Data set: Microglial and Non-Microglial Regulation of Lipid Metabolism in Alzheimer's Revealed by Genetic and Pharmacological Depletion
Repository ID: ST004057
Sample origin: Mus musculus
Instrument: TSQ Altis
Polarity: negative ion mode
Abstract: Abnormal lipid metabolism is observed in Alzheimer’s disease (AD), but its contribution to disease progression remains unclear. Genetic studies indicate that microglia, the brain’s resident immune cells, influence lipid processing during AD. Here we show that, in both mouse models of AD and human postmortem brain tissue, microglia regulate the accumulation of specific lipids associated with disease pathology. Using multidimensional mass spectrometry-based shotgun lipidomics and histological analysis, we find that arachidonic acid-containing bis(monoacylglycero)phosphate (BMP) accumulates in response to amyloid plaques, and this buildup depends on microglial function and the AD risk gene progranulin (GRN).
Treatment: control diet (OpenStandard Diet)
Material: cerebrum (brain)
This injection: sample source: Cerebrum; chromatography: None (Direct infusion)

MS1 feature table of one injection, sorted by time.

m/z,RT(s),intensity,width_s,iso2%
802.0,46,1.9e4,14,-
874.1,46,1.3e4,11,-
969.0,46,1.3e4,4,-
879.8,46,6.8e3,5,-
856.4,47,2.7e4,4,-
631.5,47,2.6e4,8,-
814.6,47,2.6e4,12,-
647.4,47,2.2e4,2,-
922.2,47,2.1e4,6,-
971.2,47,1.9e4,10,-
955.6,47,1.9e4,4,-
908.3,47,1.8e4,7,-
716.9,47,1.8e4,10,-
662.7,47,2.9e4,6,-
900.0,47,2.6e4,3,-
947.4,47,2.3e4,3,-
919.3,47,2.1e4,8,-
751.6,47,2.1e4,13,-
759.7,47,2.1e4,15,-
994.8,47,1.6e4,9,-
973.2,47,1.4e4,6,-
912.5,47,1.4e4,7,-
758.2,48,2.7e4,11,-
842.5,48,2.6e4,8,-
698.2,48,2.5e4,6,-
875.1,48,2.4e4,9,-
772.2,48,2.3e4,6,-
714.9,48,2.2e4,4,-
888.1,48,2.2e4,10,-
753.4,48,1.9e4,2,-
825.8,48,1.6e4,10,-
957.3,48,1.3e4,9,-
802.7,48,1.1e4,5,-
707.9,49,2.6e4,11,-
978.4,49,2.6e4,6,-
805.3,49,2.4e4,3,-
990.7,49,2.1e4,3,-
627.9,49,2.1e4,7,-
924.6,49,2.0e4,6,-
985.4,49,1.9e4,5,-
713.5,49,1.8e4,10,-
861.3,49,1.6e4,6,-
931.7,49,1.4e4,6,-
981.3,49,1.4e4,7,-
736.0,49,1.4e4,6,-
670.1,50,2.8e4,5,-
639.7,50,2.7e4,8,-
705.6,50,2.6e4,6,-
853.5,50,2.6e4,6,-
892.6,50,2.5e4,18,-
694.8,50,2.4e4,16,-
931.1,50,2.2e4,13,-
743.4,50,2.2e4,11,-
845.4,50,2.1e4,10,-
850.1,50,2.1e4,3,-
757.8,50,2.1e4,10,-
867.3,50,2.1e4,9,-
928.5,50,2.0e4,10,-
664.4,50,2.0e4,6,-
899.4,50,1.9e4,17,-
989.7,50,1.8e4,5,-
948.0,50,1.7e4,17,-
869.5,50,1.4e4,8,-
802.3,50,1.2e4,6,-
806.3,51,2.9e4,2,-
681.1,51,2.8e4,8,-
960.3,51,2.6e4,5,-
878.8,51,2.5e4,12,-
839.2,51,1.9e4,9,-
907.3,51,1.8e4,7,-
632.4,51,1.8e4,4,-
769.4,51,1.5e4,6,-
962.1,51,8.7e3,5,-
815.2,51,2.7e4,4,-
618.6,51,2.7e4,6,-
837.7,51,2.4e4,8,-
902.4,51,2.2e4,10,-
927.7,51,2.0e4,8,-
942.6,51,2.0e4,6,-
951.3,51,1.9e4,5,-
949.4,51,1.8e4,5,-
884.8,51,1.8e4,10,-
974.8,51,1.4e4,25,-
912.7,51,1.3e4,7,-
740.7,51,1.2e4,12,-
869.1,51,1.1e4,5,-
676.9,52,2.3e4,8,-
688.2,52,2.2e4,8,-
897.4,52,2.1e4,6,-
884.1,52,1.1e4,7,-
616.4,53,2.9e4,3,-
990.5,53,2.7e4,4,-
734.3,53,2.2e4,6,-
847.2,53,2.2e4,6,-
998.0,53,2.1e4,5,-
694.0,53,2.1e4,14,-
995.6,53,1.9e4,7,-
830.2,53,1.6e4,7,-
937.9,53,1.6e4,7,-
606.1,54,2.9e4,5,-
892.0,54,2.6e4,5,-
683.3,54,2.4e4,6,-
894.1,54,2.2e4,6,-
656.4,54,2.1e4,18,-
830.7,54,2.1e4,3,-
721.8,54,1.8e4,10,-
946.4,54,1.7e4,13,-
935.9,54,1.7e4,10,-
950.1,54,1.6e4,6,-
964.0,54,1.2e4,4,-
905.3,54,1.2e4,7,-
948.5,55,2.6e4,3,-
983.2,55,2.0e4,9,-
820.1,55,2.0e4,6,-
699.5,55,1.7e4,6,-
954.7,55,1.6e4,6,-
868.6,55,1.5e4,8,-
858.8,55,1.3e4,6,-
960.4,55,1.2e4,7,-
642.0,55,3.0e4,14,-
952.4,55,2.0e4,10,-
928.1,55,1.7e4,6,-
879.7,55,1.6e4,3,-
939.5,55,1.3e4,10,-
973.9,55,1.2e4,7,-
862.9,55,1.2e4,6,-
829.5,56,2.5e4,6,-
782.5,56,2.4e4,3,-
801.8,56,2.3e4,3,-
848.4,56,1.9e4,6,-
803.9,56,1.6e4,7,-
911.3,56,1.4e4,12,-
988.5,56,1.4e4,6,-
959.9,56,1.3e4,9,-
849.4,57,2.3e4,13,-
688.8,57,1.9e4,8,-
934.8,57,1.8e4,6,-
971.2,57,1.7e4,5,-
772.7,58,2.7e4,6,-
758.1,59,2.4e4,6,-
637.6,59,1.8e4,4,-
